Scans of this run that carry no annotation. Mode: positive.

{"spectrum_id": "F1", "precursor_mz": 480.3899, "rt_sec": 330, "productMz": [98.0679, 147.1161, 149.0986, 199.1647, 200.0995, 201.1106, 202.0944, 209.0985, 221.1536, 240.2689, 269.1406, 281.2960, 323.2209, 325.3192, 337.2696, 350.3165, 351.3188, 367.2057, 368.2932, 461.2747, 463.2729, 463.3072, 477.2922, 478.2491, 478.2870, 478.3275, 478.4125, 480.3915], "rel": [31, 53, 34, 36, 193, 57, 33, 43, 32, 36, 31, 88, 32, 37, 63, 523, 125, 30, 43, 31, 34, 30, 67, 48, 40, 30, 156, 1000]}

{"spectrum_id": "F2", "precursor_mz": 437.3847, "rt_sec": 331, "productMz": [97.1023, 133.0980, 139.0815, 149.0584, 155.0811, 157.0977, 158.1015, 189.1098, 195.0622, 200.1360, 207.1363, 213.1245, 239.1406, 293.2084, 298.1380, 305.1889, 310.2188, 323.1941, 349.6690, 362.8612, 399.1514, 419.2573, 425.8010, 435.2305, 435.2729, 435.3152, 435.3701, 437.3842], "rel": [19, 22, 19, 31, 39, 192, 27, 20, 23, 23, 35, 26, 18, 32, 23, 19, 22, 21, 19, 21, 22, 22, 37, 56, 123, 96, 139, 1000]}

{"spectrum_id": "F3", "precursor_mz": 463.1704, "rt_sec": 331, "productMz": [123.1192, 131.0845, 151.1111, 162.9812, 220.1499, 245.1473, 255.1125, 290.8032, 340.2196, 345.1133, 379.1002, 381.1121, 399.1294, 417.1311, 423.1416, 435.1454, 436.1660, 440.1559, 441.1547, 442.1627, 443.3005, 445.2590, 458.1624, 459.1752, 460.1784, 460.2745, 460.3418, 461.2905], "rel": [91, 94, 96, 101, 112, 89, 89, 96, 103, 103, 91, 87, 91, 89, 94, 377, 89, 1000, 91, 91, 138, 115, 932, 356, 94, 143, 232, 239]}

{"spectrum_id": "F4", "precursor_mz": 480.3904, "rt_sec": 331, "productMz": [135.0794, 152.1151, 195.1077, 200.1015, 215.1342, 243.9431, 247.1203, 263.0517, 281.2922, 282.2903, 301.0755, 312.0396, 337.2686, 339.1942, 350.3155, 350.3537, 351.3226, 368.3267, 368.3595, 387.1562, 405.1384, 423.1793, 461.3461, 477.2795, 477.3192, 478.2980, 478.4106, 480.3904], "rel": [53, 46, 44, 146, 36, 46, 39, 34, 44, 89, 41, 36, 39, 36, 756, 43, 161, 76, 42, 53, 43, 51, 51, 61, 42, 49, 121, 1000]}

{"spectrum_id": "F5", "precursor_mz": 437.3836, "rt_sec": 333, "productMz": [85.0660, 111.1200, 119.0830, 121.1014, 133.0819, 139.0835, 146.1023, 153.0885, 155.0788, 157.0955, 173.1356, 189.1613, 196.9281, 199.0917, 201.1723, 261.1329, 289.2128, 394.3464, 417.3104, 418.6820, 423.3264, 424.0007, 425.8020, 434.8077, 435.2750, 435.3193, 435.3742, 437.3850], "rel": [12, 12, 25, 23, 14, 26, 12, 15, 15, 254, 11, 15, 10, 17, 22, 18, 14, 15, 11, 14, 15, 11, 28, 17, 39, 88, 81, 1000]}

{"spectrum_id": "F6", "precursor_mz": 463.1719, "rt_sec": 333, "productMz": [127.1196, 139.0724, 159.1167, 196.9879, 221.1170, 251.1244, 263.1617, 282.2834, 292.9767, 377.0791, 379.0990, 381.1066, 395.0975, 397.1239, 399.1290, 427.3135, 435.1461, 436.1456, 438.1540, 438.1821, 439.1719, 440.1585, 441.1509, 442.1693, 458.1637, 459.1643, 460.1634, 461.2878], "rel": [80, 91, 83, 167, 86, 89, 95, 113, 87, 101, 191, 137, 86, 93, 131, 83, 358, 107, 129, 129, 81, 1000, 245, 137, 513, 324, 115, 245]}

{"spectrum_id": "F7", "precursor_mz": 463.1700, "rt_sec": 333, "productMz": [107.0835, 133.0867, 145.0984, 283.1135, 297.1276, 323.0284, 351.2143, 381.1121, 397.1073, 417.1457, 419.1743, 422.1457, 435.1499, 436.1527, 440.1555, 441.1595, 442.1518, 442.1889, 442.3235, 443.3114, 444.3401, 458.1655, 459.1665, 460.1650, 460.2827, 461.2859, 461.3195, 463.1711], "rel": [58, 56, 47, 35, 39, 38, 36, 79, 108, 99, 46, 112, 297, 88, 1000, 218, 115, 67, 44, 35, 39, 739, 184, 135, 66, 105, 93, 43]}

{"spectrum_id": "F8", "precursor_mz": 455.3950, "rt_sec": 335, "productMz": [102.0649, 105.0245, 109.0999, 133.0808, 147.1149, 157.0955, 171.1033, 174.1224, 185.1232, 209.0840, 224.1755, 230.0734, 282.2789, 283.2860, 333.0636, 394.3411, 407.1576, 412.1795, 419.3247, 420.7702, 421.2627, 432.1754, 432.9952, 437.3000, 438.3571, 453.3034, 453.7884, 455.3949], "rel": [63, 65, 67, 100, 88, 562, 67, 184, 74, 90, 59, 94, 464, 249, 68, 143, 86, 63, 67, 68, 74, 67, 61, 61, 106, 78, 63, 1000]}

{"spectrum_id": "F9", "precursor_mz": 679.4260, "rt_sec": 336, "productMz": [119.0803, 133.0883, 173.1196, 177.1127, 183.1111, 213.0901, 227.1256, 227.1964, 267.1894, 271.0562, 291.1734, 349.1875, 353.2106, 419.1779, 437.3970, 440.1985, 456.2514, 465.2620, 489.3215, 491.3127, 492.3170, 535.3535, 641.4297, 675.3690, 676.3542, 676.4087, 677.3755, 679.4187], "rel": [55, 42, 64, 59, 50, 41, 60, 50, 42, 59, 57, 42, 52, 45, 41, 45, 48, 77, 45, 80, 62, 51, 64, 41, 58, 51, 314, 1000]}

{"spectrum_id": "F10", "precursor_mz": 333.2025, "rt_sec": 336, "productMz": [99.0760, 107.0970, 112.0532, 119.0873, 124.9940, 141.1267, 145.1007, 149.0598, 156.9945, 173.1307, 203.0549, 203.0989, 204.0938, 222.1503, 236.1078, 241.2438, 245.0699, 255.0907, 273.2433, 274.2220, 280.1402, 283.1469, 284.9242, 294.1446, 309.6655, 313.2705, 331.2053, 333.2037], "rel": [51, 59, 81, 108, 81, 48, 51, 53, 51, 62, 51, 62, 68, 99, 51, 51, 66, 66, 53, 51, 75, 66, 66, 55, 62, 70, 64, 1000]}

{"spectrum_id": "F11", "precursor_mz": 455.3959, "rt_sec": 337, "productMz": [97.0770, 131.0886, 155.0961, 157.0951, 159.1137, 174.1177, 200.1359, 220.0903, 227.1236, 253.2248, 271.2173, 274.1488, 279.8878, 282.2788, 283.2793, 334.6583, 334.7051, 360.0145, 394.3472, 403.1930, 414.1741, 417.2992, 420.6649, 430.2087, 437.3899, 453.2463, 453.3200, 455.3958], "rel": [61, 64, 51, 289, 58, 63, 64, 55, 69, 53, 59, 51, 93, 521, 106, 74, 59, 53, 63, 58, 69, 53, 114, 61, 58, 100, 109, 1000]}

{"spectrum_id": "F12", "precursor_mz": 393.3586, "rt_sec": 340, "productMz": [107.0864, 113.0698, 123.1022, 127.1126, 135.1137, 149.8383, 151.0370, 156.0231, 156.0936, 179.0318, 184.0817, 204.0782, 217.0979, 223.1858, 233.1526, 235.1723, 245.0590, 275.1508, 281.2939, 282.2819, 342.1718, 351.1634, 353.1598, 361.2544, 363.6768, 391.2040, 391.2444, 393.3567], "rel": [159, 131, 91, 166, 225, 119, 91, 112, 106, 84, 112, 100, 112, 100, 91, 84, 78, 125, 97, 159, 106, 112, 91, 100, 91, 131, 225, 1000]}

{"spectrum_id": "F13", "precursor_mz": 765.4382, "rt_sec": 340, "productMz": [115.0649, 131.1033, 174.8776, 195.1419, 227.1978, 250.0429, 265.1765, 274.1875, 283.1773, 318.2523, 349.2040, 397.2208, 417.2301, 437.2115, 471.2609, 483.3635, 507.3358, 511.3306, 534.2496, 624.6174, 712.4862, 739.9589, 751.4243, 762.4360, 762.9592, 763.4208, 763.4727, 765.4403], "rel": [74, 71, 76, 93, 143, 80, 80, 91, 80, 80, 108, 74, 78, 100, 82, 91, 71, 80, 76, 74, 106, 91, 76, 227, 80, 548, 130, 1000]}

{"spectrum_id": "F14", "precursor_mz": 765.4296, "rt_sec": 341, "productMz": [89.0601, 117.0896, 137.0905, 163.1074, 167.1059, 167.1578, 173.0969, 179.1045, 211.1227, 265.1267, 343.3347, 369.2401, 389.1401, 391.2129, 433.1514, 440.2428, 451.1065, 496.3652, 503.3386, 553.2162, 619.4202, 709.3973, 738.3199, 740.9257, 747.4418, 762.8231, 763.4285, 763.4864], "rel": [602, 806, 320, 359, 379, 349, 369, 320, 466, 485, 437, 320, 311, 379, 466, 311, 330, 320, 359, 349, 388, 330, 359, 349, 320, 359, 1000, 699]}

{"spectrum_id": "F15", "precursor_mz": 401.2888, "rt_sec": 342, "productMz": [74.9346, 113.9625, 115.9575, 133.9707, 228.0092, 244.9044, 245.9358, 263.0759, 281.1619, 282.2791, 295.9764, 296.1352, 326.0023, 331.9489, 335.9879, 345.9995, 346.9953, 351.9602, 353.9608, 356.9952, 366.9987, 370.0000, 373.9621, 376.9996, 378.0053, 387.0111, 395.9595, 401.2873], "rel": [40, 21, 116, 58, 28, 21, 23, 23, 21, 79, 21, 24, 24, 30, 25, 26, 26, 21, 31, 24, 57, 29, 22, 79, 38, 24, 24, 1000]}

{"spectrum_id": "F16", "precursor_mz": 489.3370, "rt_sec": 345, "productMz": [109.1024, 111.0792, 161.0611, 181.0006, 189.1712, 192.1886, 214.1377, 227.1271, 255.9704, 271.2029, 281.0192, 365.1382, 383.1577, 401.1666, 402.1682, 419.1771, 420.1864, 425.1788, 437.1855, 442.1978, 452.2980, 463.7376, 472.3519, 486.3279, 486.7923, 487.2969, 487.3312, 489.3399], "rel": [37, 37, 35, 34, 38, 35, 32, 43, 41, 34, 32, 80, 94, 197, 56, 127, 34, 35, 37, 55, 33, 30, 33, 39, 38, 65, 100, 1000]}

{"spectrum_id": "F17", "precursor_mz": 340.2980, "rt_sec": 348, "productMz": [83.0851, 95.0843, 105.0311, 113.0707, 121.1002, 130.0964, 133.9270, 143.0660, 169.0873, 197.1871, 203.0840, 203.9796, 228.1146, 252.1304, 271.2338, 275.2021, 277.0000, 280.2788, 281.1303, 282.2778, 294.2894, 297.0709, 300.9956, 321.2945, 326.3052, 338.2779, 338.3297, 340.2943], "rel": [38, 41, 41, 290, 37, 177, 41, 33, 33, 37, 36, 46, 38, 36, 53, 53, 41, 50, 34, 1000, 38, 37, 43, 33, 169, 45, 34, 422]}

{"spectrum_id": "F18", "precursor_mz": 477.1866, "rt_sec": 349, "productMz": [131.0831, 133.0986, 135.0780, 139.0750, 177.1108, 221.1366, 225.0509, 395.1340, 411.1244, 413.1153, 429.1378, 431.1514, 436.1555, 449.1686, 451.1718, 452.1704, 453.1950, 454.1717, 455.1733, 456.1735, 472.1808, 473.1872, 474.1806, 474.2912, 475.1892, 475.2684, 475.2991, 477.1898], "rel": [56, 80, 56, 91, 75, 78, 56, 67, 81, 73, 61, 151, 97, 356, 73, 95, 61, 1000, 246, 176, 789, 281, 129, 65, 103, 82, 131, 99]}

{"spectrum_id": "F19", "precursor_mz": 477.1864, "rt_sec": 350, "productMz": [207.0924, 207.1378, 221.1895, 249.1486, 313.1488, 392.1026, 395.1209, 409.1238, 411.1248, 413.1400, 431.1553, 436.1608, 436.3991, 449.1660, 450.1691, 451.1601, 452.1761, 453.1777, 454.1712, 455.1720, 456.1637, 457.3470, 472.1784, 473.1846, 474.1860, 475.1945, 475.3048, 477.1887], "rel": [50, 78, 54, 53, 55, 50, 55, 54, 162, 157, 185, 78, 65, 335, 107, 52, 92, 90, 1000, 225, 58, 121, 827, 230, 155, 59, 156, 81]}

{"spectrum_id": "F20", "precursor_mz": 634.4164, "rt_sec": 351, "productMz": [81.0698, 127.1104, 131.0694, 142.0857, 154.0850, 155.0886, 227.1242, 355.3575, 411.2409, 416.1636, 424.3385, 436.3420, 437.3772, 443.2652, 443.2914, 447.2620, 454.3517, 455.3552, 456.3560, 472.3600, 473.3651, 616.3989, 617.4172, 631.2969, 631.3923, 632.3420, 632.3939, 632.4380], "rel": [47, 48, 52, 131, 391, 62, 69, 45, 44, 44, 50, 78, 56, 62, 51, 54, 1000, 302, 125, 225, 95, 104, 68, 61, 166, 60, 90, 59]}

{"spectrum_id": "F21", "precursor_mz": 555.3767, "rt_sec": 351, "productMz": [89.0584, 99.0932, 125.0983, 133.0668, 133.0839, 142.9819, 147.0376, 155.0078, 173.1458, 177.1082, 199.1227, 205.1467, 222.1323, 257.1096, 267.0975, 282.2766, 295.2070, 319.1383, 360.2306, 380.3194, 382.1476, 461.2667, 462.7619, 537.3473, 552.3712, 552.4274, 552.8653, 553.3802], "rel": [1000, 238, 354, 262, 577, 300, 223, 238, 254, 438, 246, 300, 277, 246, 292, 262, 238, 292, 238, 315, 231, 315, 246, 354, 354, 346, 454, 285]}

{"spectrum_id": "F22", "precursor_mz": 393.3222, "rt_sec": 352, "productMz": [81.0695, 113.0697, 125.1452, 131.0871, 133.0837, 147.1206, 151.1095, 162.9918, 165.0739, 185.0731, 195.1079, 197.0954, 205.1620, 209.0994, 264.2660, 270.1107, 281.3099, 288.0662, 300.9967, 329.2430, 341.1653, 349.2976, 350.3018, 353.1689, 358.1824, 369.1534, 375.3138, 393.3219], "rel": [25, 41, 26, 41, 44, 25, 35, 25, 72, 23, 26, 25, 28, 30, 24, 26, 29, 28, 25, 30, 28, 107, 31, 49, 30, 25, 26, 1000]}

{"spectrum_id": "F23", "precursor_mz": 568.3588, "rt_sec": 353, "productMz": [89.0624, 133.0878, 146.0519, 151.1070, 155.0971, 157.0842, 163.1465, 166.1622, 183.1010, 225.0984, 263.2411, 287.1441, 307.2649, 308.2642, 309.2796, 315.2170, 354.2229, 392.2199, 412.2432, 417.2381, 453.3804, 523.4053, 548.3547, 565.2983, 565.3396, 565.8404, 566.3222, 566.4050], "rel": [245, 1000, 157, 297, 166, 153, 166, 157, 266, 166, 284, 196, 969, 419, 162, 192, 153, 227, 162, 196, 179, 231, 659, 716, 821, 581, 506, 314]}

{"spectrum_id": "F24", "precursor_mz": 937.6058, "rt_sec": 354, "productMz": [89.0580, 117.0948, 133.0845, 205.1183, 227.1265, 269.1955, 307.2636, 308.2701, 309.2610, 325.3269, 333.2767, 337.2412, 363.2110, 393.3226, 394.3255, 594.2865, 595.3173, 639.3596, 823.5004, 824.5214, 933.6528, 934.4302, 934.6564, 935.5256, 935.6449, 937.6079], "rel": [5, 5, 5, 6, 7, 5, 12, 15, 6, 31, 5, 5, 6, 7, 6, 6, 6, 9, 11, 8, 33, 5, 13, 12, 12, 1000]}

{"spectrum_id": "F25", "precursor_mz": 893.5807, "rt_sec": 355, "productMz": [184.0749, 282.2775, 307.2642, 308.2675, 325.2680, 325.3201, 327.3291, 401.3370, 503.3057, 551.2634, 595.3295, 710.9325, 779.4774, 780.4739, 889.4769, 889.5682, 889.6260, 890.5362, 890.6392, 890.7010, 891.0046, 891.4012, 891.4786, 891.5441, 891.6359, 892.0300, 893.5824], "rel": [8, 7, 17, 20, 6, 32, 5, 6, 5, 6, 11, 6, 13, 7, 6, 10, 34, 11, 21, 6, 6, 7, 10, 19, 11, 5, 1000]}

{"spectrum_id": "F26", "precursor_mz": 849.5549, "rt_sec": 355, "productMz": [148.1224, 159.1166, 184.0728, 185.0750, 209.1129, 251.1638, 259.8169, 307.2638, 308.2733, 325.3211, 326.3249, 529.2881, 551.3112, 735.4571, 808.0093, 808.1211, 845.5177, 845.6050, 846.6171, 847.4089, 847.5245, 847.5865, 849.5543], "rel": [5, 8, 13, 5, 9, 6, 6, 26, 10, 46, 7, 5, 5, 15, 7, 5, 8, 18, 15, 10, 20, 8, 1000]}

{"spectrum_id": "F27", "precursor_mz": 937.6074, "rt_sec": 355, "productMz": [96.0892, 153.0889, 201.0109, 211.1308, 261.2317, 312.0807, 325.3211, 326.3238, 454.2649, 459.2119, 578.3657, 639.3625, 756.9504, 818.2278, 822.9354, 823.5118, 824.5574, 900.4004, 920.9501, 932.6736, 933.5594, 933.5916, 933.6651, 934.5566, 934.6464, 935.5338, 935.6110, 937.6079], "rel": [13, 18, 13, 13, 17, 16, 48, 25, 15, 13, 13, 24, 14, 13, 15, 30, 14, 15, 15, 17, 13, 16, 44, 18, 20, 29, 26, 1000]}

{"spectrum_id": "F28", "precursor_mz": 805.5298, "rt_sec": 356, "productMz": [148.1176, 184.0739, 204.0708, 220.0480, 239.1280, 306.1795, 307.2605, 308.2602, 325.3200, 326.3242, 415.1901, 507.2739, 513.2105, 515.3087, 691.4351, 692.4224, 708.3749, 739.3681, 755.4100, 767.5363, 801.5230, 801.5886, 802.4960, 802.5797, 803.4498, 803.4986, 803.6253, 805.5288], "rel": [8, 13, 10, 7, 7, 6, 17, 15, 56, 8, 6, 12, 7, 7, 22, 13, 7, 8, 10, 9, 9, 22, 10, 10, 15, 11, 7, 1000]}

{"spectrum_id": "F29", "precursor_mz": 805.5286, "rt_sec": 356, "productMz": [133.0833, 243.2074, 307.2620, 308.2697, 325.3214, 393.3228, 409.2713, 463.2499, 465.2351, 485.2608, 507.2686, 555.1784, 628.3799, 638.3596, 638.8497, 660.3813, 691.4245, 738.3893, 758.3442, 789.4469, 801.4644, 801.5607, 802.4713, 802.5162, 802.5760, 803.4446, 803.5291, 805.5293], "rel": [10, 9, 10, 9, 68, 10, 7, 7, 8, 9, 11, 7, 9, 8, 8, 8, 9, 9, 7, 10, 11, 18, 14, 21, 20, 18, 7, 1000]}

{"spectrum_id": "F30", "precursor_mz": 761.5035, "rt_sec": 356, "productMz": [117.0894, 125.0934, 131.0811, 133.0854, 188.1084, 203.0701, 248.0953, 305.1762, 325.3236, 326.3287, 333.1735, 333.1988, 373.2231, 457.1278, 461.2779, 463.2427, 537.3698, 583.3417, 594.3335, 647.3941, 648.4040, 723.5149, 758.4034, 758.4515, 758.5441, 758.9401, 759.4484, 761.5015], "rel": [17, 15, 9, 12, 12, 9, 11, 11, 44, 17, 10, 9, 12, 11, 12, 11, 10, 13, 11, 9, 12, 10, 10, 10, 10, 11, 49, 1000]}

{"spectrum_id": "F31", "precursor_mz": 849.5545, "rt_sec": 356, "productMz": [81.0695, 149.1002, 160.0719, 184.0686, 187.1533, 204.0763, 205.1164, 223.1256, 245.1380, 307.2598, 308.2689, 325.3218, 403.2943, 417.2868, 551.3029, 571.3953, 666.4030, 678.0121, 735.4488, 751.5258, 789.4321, 845.4922, 845.6003, 846.5564, 847.4456, 847.4851, 847.6170, 849.5601], "rel": [12, 12, 12, 49, 18, 25, 14, 16, 15, 44, 14, 120, 18, 13, 21, 13, 12, 17, 24, 12, 12, 30, 19, 19, 17, 23, 13, 1000]}

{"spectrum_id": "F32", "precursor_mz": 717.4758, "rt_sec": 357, "productMz": [133.0880, 137.0586, 147.0429, 153.0878, 184.0697, 232.1274, 293.2145, 315.1683, 319.1963, 333.1701, 343.2310, 351.1802, 355.2393, 369.1718, 378.9330, 419.2237, 421.2248, 433.2185, 451.5169, 505.2740, 545.7599, 604.3757, 641.4454, 697.4026, 714.4366, 715.4085, 715.9354, 717.4754], "rel": [40, 19, 19, 19, 23, 22, 20, 21, 17, 19, 19, 27, 19, 18, 17, 27, 40, 18, 16, 18, 19, 21, 16, 25, 30, 38, 17, 1000]}

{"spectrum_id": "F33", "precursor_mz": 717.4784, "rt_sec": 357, "productMz": [89.0561, 111.0896, 113.1306, 125.0978, 133.0846, 171.1190, 199.1282, 221.1343, 257.2463, 298.2254, 319.1937, 325.3264, 331.2056, 340.1230, 351.1798, 355.2115, 419.2853, 421.2880, 445.2535, 489.2818, 539.8020, 550.2988, 677.4152, 695.4334, 715.4122, 715.4433, 715.9148, 717.4744], "rel": [34, 32, 41, 32, 46, 58, 35, 47, 47, 38, 59, 102, 44, 32, 35, 46, 38, 32, 32, 38, 45, 62, 35, 42, 101, 134, 62, 1000]}

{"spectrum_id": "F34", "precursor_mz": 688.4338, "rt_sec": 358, "productMz": [85.1010, 89.0632, 133.0845, 155.0993, 177.1132, 184.0679, 250.1843, 265.1605, 297.1895, 329.9618, 332.2064, 333.1902, 335.1629, 377.1870, 393.3212, 454.2793, 472.2792, 489.2914, 501.3302, 503.3498, 675.3599, 677.4424, 685.3801, 685.4291, 685.9535, 686.3960, 686.4490, 688.4279], "rel": [27, 56, 124, 35, 65, 27, 27, 38, 32, 33, 27, 33, 54, 40, 37, 31, 27, 31, 31, 29, 30, 33, 35, 94, 208, 58, 149, 1000]}

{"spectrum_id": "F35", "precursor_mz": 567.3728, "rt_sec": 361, "productMz": [85.1017, 89.0615, 97.0637, 99.1146, 133.0843, 144.0751, 163.1151, 166.0886, 177.1088, 178.1166, 188.1019, 210.1119, 221.1371, 227.1926, 250.1874, 254.1404, 265.1648, 282.2772, 298.1657, 316.2200, 360.2663, 542.8190, 543.3253, 563.8348, 564.3431, 564.8976, 565.3007, 565.3748], "rel": [130, 285, 228, 199, 539, 323, 205, 205, 447, 153, 262, 170, 170, 265, 141, 233, 141, 222, 158, 268, 158, 184, 190, 329, 1000, 135, 282, 219]}

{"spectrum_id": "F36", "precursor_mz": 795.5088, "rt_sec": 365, "productMz": [184.0730, 227.1987, 228.2027, 321.1464, 409.3083, 434.3109, 437.2378, 595.3274, 596.3231, 729.9227, 791.4352, 791.4772, 791.5425, 791.9652, 792.4465, 792.5460, 793.4551, 793.5349, 795.5090], "rel": [8, 16, 5, 6, 5, 5, 5, 11, 6, 8, 5, 8, 14, 5, 7, 9, 8, 27, 1000]}

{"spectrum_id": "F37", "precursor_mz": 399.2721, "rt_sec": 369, "productMz": [115.9581, 133.9696, 138.0309, 142.0902, 168.0030, 184.0737, 249.0434, 282.2771, 283.2595, 284.2901, 311.9427, 314.9365, 325.9856, 327.9625, 346.9861, 356.9987, 357.9887, 366.9948, 367.9968, 370.3437, 371.3469, 373.9607, 377.0023, 377.9977, 393.9667, 397.2900, 397.3357, 399.2707], "rel": [101, 43, 17, 13, 11, 13, 20, 217, 56, 19, 16, 11, 18, 11, 14, 63, 11, 63, 27, 18, 14, 12, 54, 25, 13, 44, 35, 1000]}

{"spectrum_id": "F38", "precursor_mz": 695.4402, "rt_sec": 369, "productMz": [85.1005, 89.0573, 99.1186, 117.0857, 124.0805, 133.0828, 168.1046, 177.1137, 199.1237, 221.1351, 221.1555, 223.1357, 243.1528, 320.1789, 323.2422, 506.7576, 586.0226, 674.4069, 679.3085, 679.4237, 684.4439, 684.9387, 692.4262, 692.9555, 693.3817, 693.4739, 693.5337, 695.4364], "rel": [32, 32, 30, 25, 22, 92, 21, 72, 39, 34, 31, 20, 32, 20, 20, 20, 20, 20, 20, 21, 42, 22, 55, 184, 29, 629, 39, 1000]}

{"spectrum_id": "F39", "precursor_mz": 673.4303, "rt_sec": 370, "productMz": [85.1021, 89.0587, 117.0923, 124.0785, 125.1330, 133.0846, 144.0719, 147.1155, 155.1003, 177.1119, 199.1222, 221.1369, 243.1498, 271.2659, 301.2091, 309.1902, 315.2880, 327.2064, 353.2126, 658.3628, 662.4366, 662.9360, 663.4152, 670.4145, 670.9437, 671.4479, 671.8949, 673.4234], "rel": [30, 74, 15, 17, 11, 106, 12, 11, 21, 69, 34, 47, 17, 17, 11, 14, 14, 14, 14, 11, 13, 22, 12, 80, 130, 134, 13, 1000]}

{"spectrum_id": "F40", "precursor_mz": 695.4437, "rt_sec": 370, "productMz": [85.1010, 89.0613, 111.1149, 125.0948, 133.0843, 144.0755, 155.0996, 160.0444, 177.1132, 184.0760, 189.0466, 199.1215, 204.0745, 221.1384, 227.1259, 243.1486, 265.1629, 315.2849, 369.2287, 389.2662, 604.8757, 684.4498, 684.9426, 692.4350, 692.9586, 693.3579, 693.4684, 695.4355], "rel": [16, 42, 12, 11, 76, 14, 22, 14, 58, 16, 11, 12, 10, 38, 12, 21, 21, 14, 11, 16, 12, 31, 24, 55, 200, 18, 378, 1000]}

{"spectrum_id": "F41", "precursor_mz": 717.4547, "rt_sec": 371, "productMz": [85.0996, 89.0582, 117.0904, 133.0858, 134.0909, 135.1188, 149.0955, 155.1001, 166.0857, 177.1129, 188.1018, 199.1229, 243.1506, 265.1629, 268.2187, 276.1502, 306.1582, 309.1890, 626.3922, 702.3882, 703.4217, 706.4638, 706.9609, 707.4342, 714.4402, 714.9731, 715.4700, 717.4508], "rel": [15, 25, 22, 61, 17, 13, 12, 14, 11, 66, 16, 14, 29, 27, 16, 16, 12, 14, 16, 11, 11, 37, 20, 11, 50, 292, 243, 1000]}

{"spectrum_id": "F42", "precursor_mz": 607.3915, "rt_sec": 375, "productMz": [85.0994, 89.0606, 102.0663, 113.1322, 124.0808, 127.1490, 133.0848, 155.1004, 177.1113, 178.1176, 199.1243, 221.1367, 227.2357, 233.0641, 243.1504, 287.1777, 301.2161, 323.2291, 345.2412, 505.2914, 516.3084, 596.3942, 596.8983, 597.3974, 604.3749, 604.9050, 605.4124, 607.3851], "rel": [17, 64, 15, 14, 10, 15, 63, 23, 105, 14, 47, 50, 10, 10, 34, 10, 10, 14, 10, 10, 10, 48, 22, 10, 63, 85, 119, 1000]}

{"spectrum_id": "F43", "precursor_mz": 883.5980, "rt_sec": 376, "productMz": [89.0593, 133.0831, 177.1100, 282.2778, 371.3274, 879.6353, 880.6476, 881.5778, 883.5973], "rel": [7, 14, 10, 9, 7, 25, 19, 31, 1000]}

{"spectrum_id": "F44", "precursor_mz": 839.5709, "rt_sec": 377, "productMz": [89.0598, 184.0735, 656.8916, 835.6170, 836.5427, 836.6188, 837.5615, 839.5709], "rel": [5, 5, 5, 20, 6, 14, 28, 1000]}

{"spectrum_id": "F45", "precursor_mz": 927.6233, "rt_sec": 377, "productMz": [133.0826, 247.1589, 923.6751, 924.0199, 924.5909, 924.6574, 925.6047, 927.6230], "rel": [8, 5, 16, 7, 6, 12, 12, 1000]}

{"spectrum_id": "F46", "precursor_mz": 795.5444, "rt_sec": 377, "productMz": [85.0997, 125.0951, 133.0880, 184.0695, 612.8575, 645.3609, 645.8666, 729.9433, 791.5180, 791.5956, 792.6058, 793.5266, 795.5436], "rel": [7, 7, 6, 12, 6, 6, 8, 5, 6, 17, 11, 54, 1000]}

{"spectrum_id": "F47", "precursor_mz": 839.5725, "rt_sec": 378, "productMz": [184.0717, 835.6157, 836.6236, 837.5562, 839.5706], "rel": [5, 22, 15, 31, 1000]}

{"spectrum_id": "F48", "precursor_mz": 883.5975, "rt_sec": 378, "productMz": [89.0576, 133.0852, 862.6285, 879.6406, 880.6407, 881.5800, 883.5959], "rel": [6, 7, 6, 25, 15, 15, 1000]}

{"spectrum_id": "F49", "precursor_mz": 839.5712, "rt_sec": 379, "productMz": [313.2796, 835.6155, 836.6249, 837.5579, 837.6250, 839.5695], "rel": [5, 23, 7, 16, 5, 1000]}

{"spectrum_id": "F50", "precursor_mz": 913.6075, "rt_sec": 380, "productMz": [909.6582, 910.6572, 913.6071], "rel": [26, 17, 1000]}

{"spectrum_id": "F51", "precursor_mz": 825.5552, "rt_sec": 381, "productMz": [184.0721, 821.6070, 822.6051, 825.5540], "rel": [6, 11, 6, 1000]}
